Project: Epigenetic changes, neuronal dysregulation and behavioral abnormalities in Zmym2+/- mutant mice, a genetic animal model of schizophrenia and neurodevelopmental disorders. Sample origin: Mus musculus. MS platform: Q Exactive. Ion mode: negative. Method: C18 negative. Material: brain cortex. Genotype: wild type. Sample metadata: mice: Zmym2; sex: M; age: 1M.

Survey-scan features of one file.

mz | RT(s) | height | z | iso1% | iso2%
114.934 | 985 | 3.4e6 | - | - | -
212.075 | 986 | 5.5e6 | 1 | 12 | 5
106.041 | 986 | 6.9e6 | 1 | 5 | -
312.171 | 986 | 2.6e7 | - | - | -
178.965 | 986 | 1.5e7 | 1 | 5 | 4
283.264 | 986 | 1.4e7 | 1 | 19 | 2
313.164 | 986 | 5.9e6 | - | - | -
135.894 | 986 | 5.3e6 | 1 | 5 | -
138.970 | 986 | 4.1e6 | - | - | -
176.949 | 986 | 3.7e6 | - | - | -
309.174 | 986 | 3.6e6 | 1 | 17 | 14
122.976 | 986 | 3.2e6 | 1 | 5 | -
106.041 | 988 | 1.1e7 | 1 | 4 | -
117.928 | 988 | 4.1e6 | - | - | -
212.075 | 989 | 3.4e6 | - | - | -
106.041 | 990 | 6.4e6 | 1 | 4 | -
121.999 | 991 | 1.3e7 | - | - | -
136.891 | 991 | 1.1e7 | - | - | -
117.929 | 991 | 3.5e6 | - | - | -
212.075 | 992 | 4.5e6 | - | - | -
106.041 | 994 | 5.7e6 | - | - | -
325.184 | 995 | 1.0e8 | 1 | 20 | 4
339.199 | 995 | 2.0e7 | 1 | 21 | 4
293.179 | 995 | 1.7e7 | 1 | 14 | 4
136.891 | 995 | 1.1e7 | - | - | -
135.894 | 995 | 3.6e6 | - | - | -
106.041 | 997 | 9.8e6 | 1 | 5 | -
136.891 | 997 | 9.0e6 | - | - | -
212.075 | 997 | 8.1e6 | 1 | 10 | 5
106.041 | 1000 | 1.7e7 | 1 | 6 | -
107.036 | 1000 | 3.9e6 | - | - | -
121.999 | 1001 | 1.3e7 | 1 | 5 | -
150.997 | 1001 | 9.1e6 | - | - | -
212.075 | 1002 | 5.1e6 | - | - | -
106.041 | 1006 | 8.0e6 | 1 | 4 | -
106.041 | 1008 | 7.0e6 | 1 | 6 | -
121.999 | 1009 | 1.1e7 | - | - | -
212.075 | 1010 | 5.0e6 | 1 | 9 | 4
106.041 | 1010 | 5.2e6 | - | - | -
136.892 | 1013 | 7.8e6 | - | - | -
106.041 | 1013 | 2.8e7 | 1 | 5 | -
107.036 | 1013 | 4.0e6 | 1 | 3 | 6
131.036 | 1013 | 3.3e6 | - | - | -
116.928 | 1015 | 1.7e7 | 1 | 0 | -
106.041 | 1018 | 8.1e6 | - | - | -
121.999 | 1021 | 1.1e7 | - | - | -
106.005 | 1021 | 6.2e6 | - | - | -
106.041 | 1023 | 2.6e7 | 1 | 5 | -
107.036 | 1023 | 3.2e6 | - | - | -
116.928 | 1024 | 9.4e6 | - | - | -
212.075 | 1024 | 6.3e6 | 1 | 11 | 4
121.999 | 1027 | 1.1e7 | - | - | -
106.041 | 1027 | 8.2e6 | 1 | 5 | 1
150.997 | 1027 | 7.3e6 | - | - | -
150.997 | 1031 | 5.4e6 | - | - | -
106.041 | 1033 | 1.6e7 | - | - | -
150.997 | 1034 | 6.7e6 | - | - | -
106.005 | 1034 | 5.8e6 | - | - | -
131.036 | 1034 | 4.2e6 | - | - | -
107.036 | 1034 | 3.7e6 | - | - | -
134.894 | 1034 | 1.1e7 | - | - | -
136.891 | 1034 | 3.2e6 | - | - | -
136.891 | 1035 | 3.7e6 | - | - | -
106.041 | 1037 | 5.1e6 | 1 | 5 | -
106.041 | 1039 | 4.1e6 | - | - | -
106.041 | 1041 | 7.6e6 | - | - | -
212.075 | 1044 | 7.4e6 | 1 | 9 | 4
136.891 | 1045 | 3.3e6 | - | - | -
106.041 | 1046 | 1.3e7 | - | - | -
121.999 | 1048 | 1.1e7 | - | - | -
134.894 | 1048 | 1.1e7 | - | - | -
150.997 | 1048 | 7.3e6 | - | - | -
151.014 | 1048 | 6.2e6 | - | - | -
136.891 | 1048 | 3.4e6 | - | - | -
106.041 | 1050 | 1.1e7 | 1 | 11 | 1
150.997 | 1050 | 5.9e6 | - | - | -
106.041 | 1052 | 1.6e7 | 1 | 5 | -
106.041 | 1053 | 7.1e6 | - | - | -
150.997 | 1054 | 5.2e6 | - | - | -
106.041 | 1056 | 1.9e7 | 1 | 5 | -
212.075 | 1056 | 6.6e6 | - | - | -
106.041 | 1061 | 7.0e6 | 1 | 5 | -
150.997 | 1061 | 5.1e6 | - | - | -
150.997 | 1064 | 5.8e6 | - | - | -
106.041 | 1065 | 2.0e7 | 1 | 6 | 1
212.075 | 1065 | 7.8e6 | 1 | 10 | 3
121.999 | 1066 | 9.0e6 | - | - | -
106.041 | 1071 | 1.4e7 | 1 | 5 | -
106.041 | 1072 | 8.3e6 | 1 | 6 | -
150.997 | 1074 | 5.5e6 | - | - | -
106.041 | 1075 | 7.6e6 | 1 | 5 | -
106.041 | 1078 | 6.7e6 | - | - | -
150.997 | 1079 | 5.3e6 | - | - | -
151.014 | 1080 | 4.0e6 | - | - | -
106.041 | 1081 | 5.1e6 | 1 | 5 | -
150.997 | 1081 | 5.1e6 | - | - | -
121.999 | 1084 | 8.7e6 | - | - | -
150.997 | 1084 | 5.5e6 | - | - | -
134.894 | 1086 | 7.8e6 | - | - | -
106.041 | 1087 | 1.3e7 | 1 | 5 | -
150.997 | 1087 | 5.6e6 | - | - | -
151.014 | 1087 | 4.8e6 | - | - | -
106.041 | 1092 | 7.1e6 | - | - | -
150.997 | 1094 | 4.5e6 | - | - | -
151.014 | 1094 | 3.8e6 | - | - | -
121.999 | 1096 | 8.9e6 | - | - | -
150.997 | 1096 | 5.6e6 | - | - | -
151.014 | 1096 | 4.9e6 | - | - | -
150.997 | 1099 | 5.4e6 | - | - | -
134.894 | 1100 | 6.6e6 | - | - | -
106.041 | 1104 | 1.4e7 | 1 | 5 | -
106.041 | 1105 | 6.8e6 | - | - | -
149.994 | 1107 | 1.1e8 | - | - | -
121.999 | 1107 | 9.1e6 | - | - | -
151.014 | 1107 | 4.9e6 | - | - | -
106.041 | 1108 | 1.1e7 | 1 | 5 | -
150.997 | 1108 | 6.0e6 | - | - | -
151.014 | 1108 | 4.7e6 | - | - | -
212.075 | 1109 | 8.1e6 | 1 | 9 | -
121.999 | 1112 | 8.3e6 | - | - | -
106.041 | 1116 | 1.0e7 | 1 | 6 | -
150.997 | 1119 | 5.2e6 | - | - | -
106.041 | 1119 | 9.6e6 | - | - | -
106.041 | 1121 | 1.1e7 | - | - | -
150.997 | 1122 | 4.3e6 | - | - | -
151.014 | 1122 | 4.6e6 | - | - | -
106.041 | 1127 | 1.1e7 | 1 | 6 | -
150.997 | 1128 | 5.3e6 | - | - | -
149.994 | 1130 | 9.8e7 | 1 | 6 | -
121.999 | 1130 | 8.1e6 | - | - | -
106.005 | 1130 | 4.9e6 | - | - | -
151.014 | 1130 | 4.7e6 | - | - | -
150.997 | 1132 | 5.0e6 | - | - | -
106.041 | 1134 | 1.3e7 | - | - | -
106.041 | 1138 | 1.1e7 | 1 | 6 | -
106.041 | 1142 | 1.5e7 | 1 | 5 | -
212.075 | 1143 | 8.8e6 | 1 | 10 | 4
149.994 | 1144 | 9.7e7 | - | - | -
151.014 | 1144 | 4.7e6 | - | - | -
134.894 | 1144 | 4.7e6 | - | - | -
106.005 | 1144 | 4.4e6 | - | - | -
106.041 | 1146 | 5.0e6 | 1 | 5 | -
149.994 | 1147 | 8.4e7 | 1 | 6 | -
106.041 | 1148 | 1.7e7 | 1 | 5 | -
106.041 | 1150 | 4.5e6 | 1 | 5 | -
106.041 | 1154 | 1.6e7 | 1 | 5 | -
149.994 | 1155 | 1.0e8 | 1 | 5 | -
212.075 | 1155 | 8.0e6 | 1 | 10 | 4
134.894 | 1155 | 3.5e6 | - | - | -
150.997 | 1159 | 3.5e6 | - | - | -
106.041 | 1164 | 1.2e7 | 1 | 5 | -
150.997 | 1165 | 4.7e6 | - | - | -
106.041 | 1167 | 1.3e7 | 1 | 6 | -
150.997 | 1169 | 3.7e6 | - | - | -
106.041 | 1170 | 3.7e6 | - | - | -
149.994 | 1173 | 8.9e7 | 1 | 6 | -
106.041 | 1174 | 1.2e7 | 1 | 5 | -
106.041 | 1178 | 5.0e6 | - | - | -
150.997 | 1178 | 4.7e6 | - | - | -
106.041 | 1180 | 5.4e6 | - | - | -
106.041 | 1182 | 6.0e6 | - | - | -
150.997 | 1184 | 4.5e6 | - | - | -
151.014 | 1184 | 3.4e6 | - | - | -
106.041 | 1184 | 1.4e7 | - | - | -
151.014 | 1185 | 3.4e6 | - | - | -
106.041 | 1186 | 1.0e7 | - | - | -
149.994 | 1187 | 1.2e8 | 1 | 5 | -
131.036 | 1187 | 5.3e6 | 1 | 6 | 1
145.052 | 1187 | 3.4e6 | 1 | 7 | -
107.036 | 1187 | 3.3e6 | 1 | 3 | 7
106.041 | 1188 | 6.5e6 | - | - | -
106.041 | 1192 | 5.2e6 | - | - | -
106.041 | 1194 | 1.3e7 | - | - | -
151.014 | 1195 | 4.6e6 | - | - | -
131.036 | 1195 | 3.4e6 | 1 | 5 | 1
151.014 | 1198 | 3.5e6 | - | - | -
